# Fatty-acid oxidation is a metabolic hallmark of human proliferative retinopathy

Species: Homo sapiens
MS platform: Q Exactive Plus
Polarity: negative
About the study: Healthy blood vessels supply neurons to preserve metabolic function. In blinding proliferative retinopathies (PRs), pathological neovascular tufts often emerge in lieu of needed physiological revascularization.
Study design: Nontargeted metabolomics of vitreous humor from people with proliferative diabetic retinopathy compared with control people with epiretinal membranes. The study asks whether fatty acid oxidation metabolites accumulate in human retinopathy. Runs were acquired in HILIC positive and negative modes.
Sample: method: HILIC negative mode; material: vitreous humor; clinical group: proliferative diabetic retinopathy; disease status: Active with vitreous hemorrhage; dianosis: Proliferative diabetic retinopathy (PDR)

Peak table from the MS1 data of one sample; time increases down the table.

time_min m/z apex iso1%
10.21 155.947 9.0e5 -
10.21 76.970 1.6e6 -
10.23 105.019 5.2e5 -
10.24 121.030 2.0e5 -
10.25 121.030 2.0e5 -
10.30 76.970 1.4e6 -
10.30 172.952 4.2e5 -
10.30 212.067 1.7e5 -
10.31 76.970 1.6e6 -
10.31 105.019 4.9e5 -
10.31 115.004 2.6e5 -
10.33 116.929 4.8e5 -
10.33 136.991 3.8e5 -
10.33 89.024 1.7e6 -
10.34 253.075 1.4e5 -
10.35 212.067 1.5e5 -
10.36 76.970 1.6e6 -
10.36 172.968 1.9e5 -
10.37 105.019 4.3e5 -
10.38 172.950 4.5e5 -
10.38 212.065 1.8e5 -
10.40 142.020 1.8e5 -
10.41 76.970 1.6e6 -
10.41 105.019 4.8e5 -
10.44 89.024 1.4e6 -
10.44 76.970 1.5e6 -
10.45 172.951 4.1e5 -
10.45 116.929 4.8e5 -
10.47 89.024 1.6e6 -
10.47 172.951 4.2e5 -
10.47 212.067 1.4e5 -
10.48 172.950 3.9e5 -
10.48 76.970 1.4e6 -
10.48 328.047 9.5e5 21
10.48 214.969 2.3e5 -
10.50 105.019 5.2e5 -
10.50 142.020 1.8e5 -
10.50 173.009 8.8e5 9
10.51 141.525 1.6e5 -
10.52 76.970 1.5e6 -
